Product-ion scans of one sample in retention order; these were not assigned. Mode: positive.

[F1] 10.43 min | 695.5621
693.5302,"100.0"
137.0330,"45.6"
692.5248,"16.3"
411.2800,"13.7"
177.0669,"11.1"
189.0696,"9.9"
439.2730,"7.9"
175.0527,"7.6"
203.0876,"7.4"
436.2766,"7.2"
189.1462,"6.7"
153.1025,"6.1"
412.2862,"5.7"
135.0893,"5.6"
276.1115,"5.5"
693.4319,"5.3"
271.1535,"5.2"
372.2813,"5.0"
177.1403,"4.9"
325.2076,"4.9"
217.1037,"4.8"
159.0931,"4.6"

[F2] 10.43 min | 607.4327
351.1832,"100.0"
607.4333,"48.9"
352.1861,"23.0"
353.1989,"6.8"
181.0800,"5.1"
209.1132,"4.8"
251.1630,"4.7"
297.1724,"4.2"
604.5001,"4.0"
105.0388,"3.9"
605.4760,"3.8"
279.1616,"3.7"
119.0574,"3.3"
355.2158,"3.3"
147.0902,"3.1"
211.1293,"2.8"
171.0947,"2.8"
159.0918,"2.6"
133.0742,"2.5"
183.0972,"2.3"
157.0751,"2.2"
185.0733,"2.0"

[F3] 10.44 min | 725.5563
725.5564,"100.0"
469.3090,"36.7"
470.3125,"9.5"
593.5120,"2.9"
722.5621,"2.1"
337.2608,"1.6"
471.3159,"1.5"
723.5605,"1.4"
594.5116,"1.0"
665.5115,"0.8"
685.4363,"0.8"
135.0884,"0.7"

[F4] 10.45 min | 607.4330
351.1826,"100.0"
607.4329,"53.0"
352.1866,"24.6"
353.1936,"7.6"
181.0793,"6.7"
251.1642,"4.5"
297.1711,"4.2"
269.1758,"4.1"
209.1122,"4.1"
147.0915,"4.0"
279.1604,"3.6"
133.0742,"3.6"
145.0747,"3.5"
119.0561,"3.4"
195.0956,"3.4"
171.0940,"3.2"
199.0906,"3.1"
182.0851,"3.0"
183.0959,"2.8"
157.0759,"2.6"
355.2167,"2.5"
197.1116,"2.3"

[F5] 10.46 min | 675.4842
673.5392,"100.0"
675.4844,"36.1"
375.2448,"5.2"
563.3491,"5.2"
351.1815,"4.7"
417.3020,"4.2"
672.5334,"3.9"
451.2310,"3.7"
381.3415,"3.1"
121.0735,"3.1"
173.1104,"2.7"
159.0919,"2.6"
609.4401,"2.6"
203.1618,"2.4"
161.1084,"2.2"
95.0542,"2.2"
604.5340,"2.1"
564.3603,"1.8"
149.1071,"1.7"
135.0897,"1.6"
147.0913,"1.6"
175.1274,"1.6"

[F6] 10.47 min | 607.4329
351.1832,"100.0"
607.4345,"46.6"
352.1871,"16.4"
353.1958,"10.8"
209.1130,"6.4"
195.0956,"6.2"
279.1611,"5.7"
604.4980,"5.4"
147.0899,"5.3"
355.2134,"5.3"
133.0733,"5.2"
251.1625,"4.6"
181.0822,"4.6"
119.0559,"4.5"
171.0939,"4.0"
182.0860,"3.8"
107.0543,"3.8"
159.0923,"3.7"
297.1732,"3.4"
185.1101,"3.3"
183.0939,"3.2"
354.2036,"3.1"

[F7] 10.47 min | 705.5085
449.2600,"100.0"
450.2652,"25.5"
705.5063,"17.1"
703.4924,"8.8"
447.2402,"6.4"
451.2724,"4.2"
702.5457,"2.1"
448.2492,"1.8"
172.9988,"1.6"
438.3004,"1.6"
111.0855,"1.2"
203.1578,"1.2"
377.2947,"1.1"
359.2889,"1.1"
642.5403,"1.0"

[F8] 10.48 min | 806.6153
806.6157,"100.0"
184.0513,"1.0"

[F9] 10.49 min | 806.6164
806.6158,"100.0"
184.0510,"1.0"
496.3145,"0.6"

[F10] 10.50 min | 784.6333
276.2540,"100.0"
586.5530,"31.7"
277.2574,"21.1"
259.2273,"20.5"
328.3101,"17.3"
424.3723,"16.3"
604.5651,"16.1"
587.5594,"13.7"
766.6245,"12.1"
294.2665,"11.2"
605.5677,"9.0"
588.5682,"7.8"
767.6290,"7.4"
260.2282,"4.8"
329.3134,"4.4"
366.3278,"3.9"
394.3589,"3.7"
406.3585,"3.5"
247.2265,"3.3"
425.3726,"3.3"
295.2675,"3.2"
589.5706,"3.0"

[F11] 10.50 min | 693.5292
693.5292,"100.0"
411.2657,"3.4"
412.2711,"1.1"

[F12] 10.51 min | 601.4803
601.4791,"100.0"
541.4564,"14.5"
345.2299,"11.4"
542.4619,"5.6"
599.4635,"5.4"
346.2339,"3.0"
285.2036,"2.4"
343.2143,"1.9"
543.4638,"1.3"
539.4401,"1.1"
347.2418,"0.7"
598.4827,"0.6"
344.2192,"0.6"
377.3015,"0.6"
179.1204,"0.6"
286.2067,"0.6"

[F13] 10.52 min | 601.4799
601.4797,"100.0"
541.4564,"14.5"
345.2296,"10.6"
542.4607,"6.4"
599.4631,"3.4"
346.2337,"2.2"
285.2043,"1.7"
543.4622,"1.0"
343.2138,"0.9"

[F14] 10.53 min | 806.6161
806.6170,"100.0"
184.0519,"0.9"
804.6008,"0.9"
803.6120,"0.8"

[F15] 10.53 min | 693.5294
693.5296,"100.0"
630.5428,"6.6"
438.2967,"5.1"
411.2643,"3.1"
631.5478,"2.4"
374.2937,"2.3"
152.0409,"1.5"
439.3016,"1.1"
434.2627,"1.1"
690.5085,"1.0"
545.4886,"0.9"
412.2625,"0.9"
691.4847,"0.9"
433.2632,"0.9"
353.2183,"0.8"
317.2356,"0.8"
691.5543,"0.8"
375.2963,"0.8"
494.4868,"0.7"
651.4882,"0.6"
224.1795,"0.6"
123.0888,"0.6"

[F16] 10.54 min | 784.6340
276.2550,"100.0"
586.5529,"32.3"
277.2560,"21.9"
604.5636,"18.2"
587.5566,"17.3"
328.3113,"17.1"
259.2247,"16.8"
424.3711,"12.1"
294.2642,"11.6"
588.5620,"10.8"
766.6202,"9.0"
394.3611,"7.6"
278.2631,"6.8"
605.5801,"6.8"
767.6154,"6.6"
425.3725,"5.8"
184.0505,"5.5"
247.2290,"5.4"
264.2528,"5.3"
574.5511,"5.0"
782.6462,"4.6"
725.5634,"4.5"

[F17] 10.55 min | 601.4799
601.4796,"100.0"
541.4564,"19.5"
345.2303,"12.3"
542.4576,"7.1"
599.4641,"4.4"
346.2335,"2.8"
285.2054,"2.4"
543.4602,"1.0"
343.2133,"0.9"
347.2370,"0.6"
286.2062,"0.6"

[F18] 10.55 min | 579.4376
323.1866,"100.0"
579.4363,"48.2"
324.1903,"25.3"
325.2017,"12.1"
577.4235,"2.3"
341.1963,"2.1"
326.2043,"1.9"
577.4826,"1.6"
95.0525,"1.4"
327.2194,"1.2"
175.1255,"1.2"
147.0911,"1.2"
245.2104,"1.2"
321.1681,"1.1"
189.1419,"1.0"

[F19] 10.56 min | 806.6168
806.6168,"100.0"
803.6464,"2.1"
803.5967,"1.9"
184.0500,"1.7"
804.6428,"1.5"
804.6020,"1.2"
226.9317,"1.1"
802.6627,"0.9"
531.2072,"0.9"
196.0499,"0.8"
210.1681,"0.8"
601.4738,"0.8"
803.0931,"0.8"
447.3176,"0.7"
496.3085,"0.7"
447.2660,"0.7"
804.5519,"0.7"
216.9033,"0.6"
551.4992,"0.6"
376.3058,"0.6"
631.4894,"0.6"

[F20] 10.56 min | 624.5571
622.0285,"100.0"
623.0323,"18.0"
540.0037,"11.5"
477.9844,"4.9"
558.0132,"3.2"
393.9648,"2.8"
455.9819,"2.2"
475.9903,"2.1"
415.9621,"1.5"
413.9673,"1.5"
541.0026,"1.5"
337.1694,"1.3"
560.5013,"1.2"
351.9509,"1.0"
331.9413,"1.0"

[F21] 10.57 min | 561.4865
559.4331,"100.0"
559.5144,"92.1"
303.1773,"44.4"
559.3875,"44.1"
559.1276,"17.2"
133.0756,"14.0"
305.1785,"14.0"
558.4628,"13.8"
237.0944,"13.7"
304.1837,"13.5"
163.1196,"13.4"
157.0784,"13.2"
119.0557,"12.0"
558.5306,"11.6"
302.2672,"11.4"
282.2569,"11.0"
161.1081,"11.0"
277.1615,"9.7"
175.1257,"8.4"
147.0887,"8.2"
295.1409,"7.9"
135.0897,"7.6"

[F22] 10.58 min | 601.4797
601.4791,"100.0"
599.4635,"35.8"
541.4567,"18.3"
345.2292,"17.2"
343.2139,"7.4"
179.1236,"5.1"
539.4429,"4.6"
542.4620,"4.5"
598.4847,"4.4"
377.2962,"3.7"
301.2090,"2.5"
285.2064,"2.3"
346.2345,"2.0"
95.0525,"1.8"
359.2867,"1.7"
133.0764,"1.6"
429.3302,"1.5"
286.2168,"1.5"
580.5717,"1.5"
599.5568,"1.5"
319.2101,"1.4"
378.3066,"1.4"

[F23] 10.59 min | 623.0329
623.0323,"100.0"
540.0040,"94.2"
477.9865,"35.6"
558.0152,"28.7"
393.9615,"20.9"
475.9859,"17.0"
413.9728,"14.9"
337.1660,"14.7"
455.9783,"14.6"
415.9665,"12.9"
541.0098,"12.3"
621.4539,"11.4"
565.4528,"9.3"
331.9411,"8.8"
411.9746,"6.5"
367.2124,"6.0"
619.5320,"5.9"
620.5275,"5.9"
353.9467,"5.7"
373.9551,"5.6"
478.9789,"5.6"
563.4438,"5.5"

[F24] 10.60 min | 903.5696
625.2661,"100.0"
903.5699,"85.5"
626.2694,"43.8"
538.2551,"42.0"
565.2432,"35.7"
885.5587,"27.5"
537.2477,"21.5"
607.2556,"19.4"
886.5623,"18.2"
539.2582,"15.2"
566.2465,"14.9"
503.2413,"12.2"
581.2746,"11.6"
624.2590,"10.6"
627.2705,"10.1"
608.2582,"8.5"
521.2523,"8.2"
606.2485,"6.5"
887.5659,"5.9"
582.2780,"5.5"
504.2421,"4.5"
567.2508,"3.4"

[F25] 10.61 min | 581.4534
325.2026,"100.0"
581.4529,"71.7"
579.4409,"51.7"
326.2065,"19.9"
323.1868,"17.1"
327.2076,"4.0"
105.0399,"2.8"
133.0742,"2.6"
303.2189,"2.3"
324.1956,"2.2"
328.2157,"2.0"
161.1077,"1.8"
175.1250,"1.8"
282.2629,"1.8"
147.0903,"1.5"
119.0569,"1.5"
579.3352,"1.5"
578.4982,"1.5"
151.0855,"1.4"
301.2038,"1.4"
343.2188,"1.4"
295.1701,"1.4"

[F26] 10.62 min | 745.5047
743.5504,"100.0"
685.4855,"61.6"
745.5109,"35.7"
686.4811,"31.8"
429.2359,"31.0"
184.0509,"25.2"
742.5884,"23.9"
430.2355,"11.7"
104.0754,"11.6"
460.2143,"10.9"
375.2471,"10.6"
433.2677,"8.2"
315.1817,"6.4"
157.0248,"6.3"
687.4833,"6.3"
323.2820,"5.8"
213.1441,"4.9"
383.3621,"4.7"
349.1896,"4.3"
96.9980,"3.9"
537.4230,"3.8"
742.4784,"3.7"

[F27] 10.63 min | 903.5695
625.2657,"100.0"
903.5685,"85.8"
626.2685,"43.6"
538.2555,"42.4"
565.2427,"31.8"
885.5598,"25.6"
537.2509,"23.6"
607.2560,"22.2"
886.5627,"18.1"
503.2406,"16.8"
539.2573,"16.7"
521.2520,"13.8"
581.2744,"11.3"
566.2449,"10.9"
624.2609,"9.5"
627.2708,"9.5"
504.2474,"8.5"
887.5660,"7.6"
606.2523,"7.3"
608.2559,"7.3"
567.2505,"4.6"
816.5573,"3.6"

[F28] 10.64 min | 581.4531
323.1870,"100.0"
325.2029,"82.4"
581.4506,"74.4"
579.4420,"50.6"
326.2048,"13.7"
324.1887,"10.9"
121.0720,"5.3"
578.4775,"5.1"
578.5893,"4.4"
327.2172,"4.3"
301.2013,"4.2"
515.4301,"4.2"
282.2611,"4.1"
327.1803,"4.0"
329.2069,"3.8"
328.2234,"3.7"
579.3432,"3.5"
267.1039,"3.3"
159.0943,"3.2"
119.0587,"3.1"
143.0582,"2.8"
299.1558,"2.8"

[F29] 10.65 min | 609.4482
607.4329,"100.0"
353.1971,"40.8"
609.4464,"35.6"
351.1826,"14.7"
354.2013,"13.2"
323.1873,"9.6"
592.6044,"4.8"
355.2155,"4.7"
606.4805,"3.7"
157.0760,"3.6"
340.3080,"3.5"
325.1991,"3.3"
211.1280,"3.1"
299.1862,"3.1"
356.2134,"3.1"
357.2317,"3.0"
292.2861,"2.9"
310.2988,"2.9"
593.6060,"2.8"
121.0710,"2.8"
161.1067,"2.8"
199.0885,"2.7"

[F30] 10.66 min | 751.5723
751.5723,"100.0"
469.3062,"3.1"
470.3152,"1.0"
749.5717,"0.9"
689.5143,"0.6"
748.5716,"0.5"

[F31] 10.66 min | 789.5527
789.5532,"100.0"
786.5875,"17.5"
787.5891,"12.4"
729.5320,"8.7"
279.0721,"8.6"
297.0818,"7.6"
730.5320,"6.4"
677.4233,"4.9"
786.0518,"3.2"
207.0834,"2.9"
618.4019,"2.6"
617.4030,"2.6"
235.0784,"2.3"
731.5418,"2.1"
678.4322,"1.9"
251.0739,"1.8"
505.2769,"1.7"
323.1877,"1.6"
189.0730,"1.5"
674.4688,"1.5"
224.1832,"1.4"
353.1508,"1.4"

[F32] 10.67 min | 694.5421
694.5432,"100.0"
438.2961,"29.6"
630.5427,"26.8"
691.5142,"21.6"
374.2954,"12.9"
631.5471,"11.2"
692.5167,"9.5"
439.2994,"8.3"
375.2982,"2.5"
632.5483,"2.4"
579.3832,"2.4"
440.2932,"2.2"
376.3080,"1.4"
152.0417,"1.1"
279.2163,"1.1"
559.4994,"1.1"
323.1880,"1.0"
614.5443,"0.9"
580.3905,"0.8"
473.4273,"0.8"
431.3809,"0.7"
680.5246,"0.7"

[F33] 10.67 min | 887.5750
591.2598,"100.0"
609.2695,"94.1"
887.5728,"53.8"
610.2743,"38.6"
592.2634,"38.5"
608.2651,"23.8"
549.2487,"12.0"
884.6258,"11.2"
869.5634,"10.6"
559.2309,"9.7"
531.2343,"9.6"
885.5562,"8.9"
593.2637,"8.8"
611.2780,"8.6"
885.6281,"7.0"
870.5729,"6.9"
548.2397,"5.9"
532.2383,"4.3"
885.7080,"4.1"
550.2518,"3.9"
590.2539,"3.2"
818.6056,"2.8"

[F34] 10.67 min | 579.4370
323.1869,"100.0"
324.1898,"25.8"
579.4359,"11.9"
325.2013,"8.2"
327.2148,"2.6"
577.4242,"1.7"
297.1675,"1.6"
326.2050,"1.5"
282.2668,"1.4"
341.2000,"1.3"
300.3108,"1.3"
201.1488,"1.2"
109.0699,"1.1"

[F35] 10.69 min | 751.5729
751.5724,"100.0"
469.3104,"1.6"
694.5435,"1.4"
749.5706,"0.8"
323.1876,"0.7"
695.5510,"0.6"

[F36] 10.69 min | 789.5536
789.5529,"100.0"
786.5925,"14.9"
729.5319,"11.3"
279.0713,"10.2"
787.5931,"9.2"
297.0832,"7.4"
617.4026,"7.0"
677.4288,"4.7"
730.5380,"4.5"
353.1485,"3.7"
280.0768,"3.0"
207.0831,"2.9"
235.0774,"2.5"
678.4287,"2.4"
251.0769,"1.9"
261.0640,"1.9"
233.0647,"1.7"
505.2731,"1.7"
731.5405,"1.6"
674.4622,"1.5"
217.0652,"1.2"
618.4087,"1.1"

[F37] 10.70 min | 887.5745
591.2592,"100.0"
609.2711,"46.2"
592.2630,"42.7"
887.5737,"25.0"
610.2745,"22.6"
884.6310,"14.5"
608.2609,"14.1"
885.6317,"13.9"
559.2285,"9.8"
531.2360,"9.2"
869.5651,"9.0"
593.2659,"7.7"
549.2466,"6.5"
870.5671,"5.3"
611.2751,"4.5"
532.2408,"4.2"
548.2390,"3.9"
885.5606,"3.8"
820.6243,"2.8"
560.2296,"2.7"
590.2463,"2.6"
824.6093,"2.3"

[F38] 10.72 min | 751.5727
751.5736,"100.0"
694.5416,"5.1"
469.3092,"3.8"
749.5640,"2.4"
695.5425,"1.7"
748.5507,"1.0"
748.6237,"0.9"
630.5404,"0.8"
470.3153,"0.7"
384.3574,"0.6"
696.5634,"0.6"
184.0499,"0.6"
631.5477,"0.5"

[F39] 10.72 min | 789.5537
789.5518,"100.0"
279.0717,"16.9"
786.5881,"15.7"
729.5312,"10.4"
787.5941,"9.0"
297.0838,"8.1"
730.5370,"5.8"
677.4295,"4.6"
617.4016,"4.2"
261.0618,"4.1"
233.0638,"2.5"
674.4678,"2.3"
353.1446,"2.2"
280.0771,"2.0"
678.4404,"1.8"
207.0812,"1.8"
251.0736,"1.7"
235.0767,"1.6"
618.4062,"1.2"
785.5848,"1.2"
262.0619,"1.1"
189.0725,"1.1"

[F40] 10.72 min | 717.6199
352.3112,"100.0"
416.3130,"91.0"
417.3149,"24.0"
108.0178,"23.2"
353.3139,"20.1"
418.3103,"7.4"
714.5273,"6.0"
398.3022,"5.9"
715.5317,"4.2"
90.0040,"4.0"
334.2985,"3.4"
715.0267,"3.2"
349.1902,"3.1"
323.1840,"2.2"
354.3165,"2.2"
419.3157,"2.2"
109.0181,"2.2"
95.0524,"1.8"
350.1948,"1.8"
459.2422,"1.7"
161.1071,"1.6"
399.3045,"1.6"

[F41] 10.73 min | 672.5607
352.3108,"100.0"
416.3123,"40.3"
353.3159,"26.8"
108.0171,"20.2"
334.2998,"8.8"
417.3178,"8.2"
669.5377,"4.8"
90.0038,"4.5"
398.2950,"4.0"
669.5849,"3.5"
670.5521,"3.1"
335.3011,"2.9"
418.3135,"2.6"
354.3170,"2.3"
133.9998,"2.1"
422.2953,"1.9"
399.3066,"1.7"
210.1657,"1.5"
544.4696,"1.4"
279.1102,"1.4"
358.2970,"1.4"
612.5309,"1.4"

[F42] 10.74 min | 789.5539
789.5519,"100.0"
279.0726,"21.6"
786.5931,"16.2"
297.0840,"13.6"
729.5291,"12.7"
787.5927,"8.4"
730.5365,"6.4"
261.0593,"4.3"
677.4225,"3.9"
617.4033,"3.8"
280.0749,"3.6"
251.0769,"2.8"
233.0634,"2.5"
618.4065,"2.5"
785.5853,"2.2"
353.1513,"1.8"
298.0847,"1.8"
207.0810,"1.7"
731.5408,"1.7"
235.0770,"1.6"
505.2702,"1.5"
217.0660,"1.4"

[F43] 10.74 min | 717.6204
352.3108,"100.0"
416.3119,"87.7"
353.3133,"26.6"
108.0172,"22.6"
417.3168,"22.4"
714.5264,"12.1"
398.3008,"8.8"
349.1892,"8.5"
418.3156,"7.9"
715.0233,"7.6"
715.5304,"6.5"
354.3163,"5.7"
459.2429,"4.9"
334.2986,"4.8"
111.0860,"3.6"
224.1852,"3.2"
369.3429,"3.1"
449.2581,"2.8"
672.5612,"2.5"
586.5156,"2.5"
587.4625,"2.4"
714.0242,"2.2"

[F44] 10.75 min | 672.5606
352.3112,"100.0"
416.3133,"33.4"
353.3154,"24.7"
108.0174,"20.5"
604.5260,"10.6"
670.5375,"8.6"
669.5854,"7.8"
669.5272,"7.1"
90.0041,"6.9"
669.4877,"6.3"
334.2976,"6.0"
417.3134,"5.4"
606.5414,"4.8"
210.1658,"4.6"
612.5403,"4.1"
605.5311,"3.6"
398.3029,"3.4"
335.3049,"3.1"
670.4675,"2.9"
609.4854,"2.7"
544.4646,"2.5"
422.2977,"2.4"

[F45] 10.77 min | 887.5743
591.2597,"100.0"
609.2704,"50.0"
592.2626,"39.9"
887.5751,"30.6"
610.2742,"19.0"
608.2631,"14.5"
869.5641,"12.5"
531.2366,"12.0"
870.5673,"8.2"
884.6299,"8.0"
885.5575,"7.8"
559.2310,"7.3"
549.2507,"7.2"
593.2676,"6.5"
885.6340,"4.8"
820.6334,"4.1"
532.2416,"3.7"
548.2410,"3.7"
607.2554,"3.6"
611.2742,"3.4"
590.2539,"3.0"
871.5762,"2.6"

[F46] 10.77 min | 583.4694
583.4690,"100.0"
327.2182,"29.7"
581.4521,"10.8"
328.2222,"7.4"
266.2697,"3.7"
564.5359,"3.3"
546.5252,"3.1"
325.2053,"2.3"
282.2650,"2.0"
308.2856,"1.9"
565.5384,"1.9"
566.5496,"1.4"
329.2194,"1.3"
284.2831,"1.3"
513.4194,"1.3"
280.2488,"1.2"
580.4425,"1.2"
259.1577,"1.1"
580.5012,"1.0"
300.2745,"0.9"
281.2542,"0.9"
264.2580,"0.8"

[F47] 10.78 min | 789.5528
789.5524,"100.0"
279.0725,"28.3"
297.0836,"17.2"
786.5965,"14.3"
233.0627,"8.2"
787.6005,"6.7"
729.5267,"6.6"
280.0760,"5.5"
353.1467,"5.4"
730.5322,"5.0"
677.4277,"4.3"
499.3541,"3.7"
251.0762,"3.6"
261.0633,"3.6"
617.4024,"2.9"
187.0488,"2.8"
298.0834,"2.6"
785.5931,"2.4"
678.4292,"2.1"
500.3635,"2.1"
731.5524,"1.7"
786.5131,"1.6"

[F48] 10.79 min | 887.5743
591.2597,"100.0"
609.2694,"48.3"
592.2632,"41.7"
887.5728,"26.0"
610.2745,"18.3"
608.2621,"15.3"
531.2378,"12.3"
885.5599,"11.6"
869.5649,"11.0"
559.2323,"8.6"
593.2656,"8.5"
549.2477,"8.3"
870.5659,"6.6"
820.6330,"4.9"
607.2548,"4.9"
532.2407,"4.1"
548.2383,"4.0"
611.2773,"3.9"
560.2352,"3.1"
550.2512,"2.9"
590.2513,"2.7"
884.6274,"2.5"

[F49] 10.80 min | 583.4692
583.4688,"100.0"
327.2184,"37.7"
564.5345,"9.0"
328.2226,"8.6"
581.4557,"6.0"
266.2695,"5.8"
565.5362,"4.7"
566.5466,"4.7"
546.5241,"4.1"
282.2646,"3.9"
284.2789,"3.0"
300.2778,"2.9"
308.2846,"2.8"
280.2509,"2.7"
264.2525,"2.3"
547.5265,"2.3"
548.5342,"1.7"
567.5546,"1.6"
318.2866,"1.4"
95.0529,"1.3"
283.2698,"1.3"
329.2227,"1.2"

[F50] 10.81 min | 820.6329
820.6325,"100.0"
759.5326,"2.9"
818.6146,"1.6"
146.9558,"1.2"
760.5311,"1.1"
817.5933,"0.8"
817.6688,"0.7"
635.5334,"0.6"

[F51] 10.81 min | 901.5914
591.2603,"100.0"
592.2626,"43.6"
623.2850,"30.9"
901.5912,"27.3"
869.5621,"16.0"
563.2636,"12.1"
559.2339,"10.8"
624.2892,"10.1"
870.5715,"9.0"
622.2807,"9.0"
531.2365,"8.9"
593.2671,"7.5"
625.2695,"6.1"
532.2424,"4.6"
590.2508,"4.2"
564.2661,"4.2"
560.2353,"3.6"
871.5727,"2.9"
565.2518,"2.5"
538.2515,"2.1"
627.2289,"1.9"
626.2737,"1.7"

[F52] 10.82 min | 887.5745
591.2596,"100.0"
609.2701,"46.7"
592.2631,"41.7"
887.5746,"24.2"
610.2738,"18.9"
608.2632,"14.6"
531.2371,"12.2"
869.5639,"10.7"
559.2327,"9.1"
593.2665,"9.1"
549.2477,"8.8"
870.5660,"6.6"
532.2393,"4.7"
560.2364,"4.1"
611.2766,"3.8"
548.2404,"3.6"
550.2517,"3.5"
820.6306,"3.0"
590.2503,"2.2"
871.5690,"2.2"
515.2438,"1.9"
503.2390,"1.7"

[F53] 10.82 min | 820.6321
820.6313,"100.0"
759.5323,"2.1"
818.6031,"1.4"
817.6382,"1.0"
760.5401,"0.7"
613.5561,"0.6"
635.5303,"0.6"
184.0497,"0.6"
146.9572,"0.5"

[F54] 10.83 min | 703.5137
703.5137,"100.0"
591.3861,"14.2"
592.3879,"5.2"
479.2571,"4.7"
322.1533,"2.3"
350.1513,"1.6"
286.1304,"1.4"
701.5637,"1.4"
462.2784,"1.3"
593.3920,"1.2"
700.5720,"1.0"
304.1418,"1.0"
434.2891,"0.9"
190.1011,"0.8"
480.2638,"0.7"
647.4496,"0.6"
276.1471,"0.6"
447.2476,"0.6"

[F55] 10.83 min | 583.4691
583.4683,"100.0"
327.2182,"81.8"
328.2207,"20.6"
282.2651,"14.1"
566.5485,"12.6"
300.2774,"10.2"
581.4518,"6.8"
264.2528,"6.4"
567.5517,"6.0"
284.2823,"4.9"
564.5386,"4.2"
303.2169,"4.0"
318.2896,"3.0"
265.2365,"2.8"
329.2236,"2.7"
546.5224,"2.6"
301.2795,"2.4"
308.2805,"2.4"
548.5392,"2.2"
283.2672,"2.0"
565.5426,"2.0"
266.2692,"1.9"

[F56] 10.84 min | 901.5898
591.2596,"100.0"
592.2600,"50.1"
623.2827,"44.7"
901.5934,"38.3"
625.2634,"31.8"
869.5607,"30.7"
624.2789,"20.0"
627.2436,"18.4"
563.2657,"18.0"
593.2713,"17.4"
565.2394,"15.5"
899.6983,"15.5"
628.2423,"14.7"
626.2693,"13.8"
885.5641,"13.1"
531.2366,"12.7"
607.2523,"12.2"
609.2690,"10.8"
870.5687,"10.6"
567.2180,"9.7"
503.2397,"9.5"
854.5710,"8.9"

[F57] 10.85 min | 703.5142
703.5142,"100.0"
591.3856,"15.6"
592.3890,"5.9"
479.2595,"3.9"
322.1518,"1.3"
350.1500,"1.1"
304.1447,"1.1"
434.2856,"1.0"
286.1272,"0.9"
461.2495,"0.9"
593.3925,"0.8"
701.5304,"0.8"
462.2809,"0.7"
701.5609,"0.7"
480.2657,"0.5"
635.4724,"0.5"

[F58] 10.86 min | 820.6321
820.6328,"100.0"
759.5338,"9.7"
818.5996,"8.5"
760.5371,"7.0"
635.5374,"3.6"
817.6075,"3.4"
613.5450,"3.3"
146.9573,"3.1"
348.1364,"2.6"
761.5367,"2.3"
184.0493,"2.3"
587.5227,"2.0"
224.1820,"1.8"
404.1989,"1.7"
636.5387,"1.5"
586.5184,"1.4"
691.5165,"1.3"
817.6835,"1.2"
503.3461,"1.1"
86.0618,"1.1"
119.0570,"1.1"
706.5255,"1.1"

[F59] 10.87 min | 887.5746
591.2593,"100.0"
609.2699,"50.3"
592.2629,"42.7"
887.5743,"24.9"
610.2740,"19.3"
608.2637,"14.2"
531.2360,"12.8"
869.5648,"10.4"
593.2662,"9.7"
559.2322,"9.7"
549.2470,"8.4"
870.5630,"6.3"
532.2385,"5.1"
611.2784,"4.0"
548.2421,"3.6"
550.2484,"3.3"
560.2365,"3.1"
820.6348,"2.5"
590.2529,"2.2"
515.2421,"1.8"
871.5684,"1.8"
503.2453,"1.8"

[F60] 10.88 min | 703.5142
703.5140,"100.0"
591.3884,"14.1"
592.3892,"6.6"
479.2598,"3.0"
701.5269,"1.9"
593.3975,"1.1"
286.1297,"1.1"
480.2599,"1.1"
304.1436,"1.0"
350.1496,"0.8"
434.2821,"0.6"
322.1503,"0.6"
447.2556,"0.5"
700.5623,"0.5"
255.1957,"0.5"

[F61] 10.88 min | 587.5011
587.5004,"100.0"
303.2166,"10.9"
584.4728,"5.4"
585.4775,"3.0"
585.4564,"2.7"
304.2195,"2.0"
300.2783,"1.4"
327.2110,"1.0"
147.0919,"0.9"
331.2543,"0.9"
329.2356,"0.9"
264.2535,"0.8"
282.2646,"0.8"
301.2897,"0.7"
145.0771,"0.6"
328.2159,"0.6"
548.5381,"0.6"
95.0524,"0.5"

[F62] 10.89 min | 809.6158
809.6163,"100.0"
527.3517,"1.9"
806.6202,"0.9"
555.2200,"0.7"
184.0501,"0.6"
807.6105,"0.6"

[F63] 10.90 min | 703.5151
703.5139,"100.0"
591.3858,"16.5"
592.3896,"7.7"
479.2563,"3.1"
701.5685,"2.8"
701.5106,"1.7"
480.2621,"1.6"
700.5731,"1.4"
367.1306,"1.1"
593.3918,"0.9"
149.1063,"0.8"
535.3262,"0.8"
172.9970,"0.6"
409.3781,"0.6"
700.5136,"0.6"
432.2576,"0.6"
237.0935,"0.6"
147.0887,"0.6"
449.2560,"0.6"
635.4626,"0.6"
286.1252,"0.6"
311.2597,"0.5"

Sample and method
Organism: Sarcophyton glaucum
Instrument: maXis
Extract: dichloromethane-methanol (1:1)
Latitude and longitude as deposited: 7.27 N, 134.53 E
Method: C18 reverse phase, ESI positive, maXis
Genotype: clade F
Material: soft coral tissue, dried
Title: Sarcophyton coral samples from Palau
Tags: coral
MassIVE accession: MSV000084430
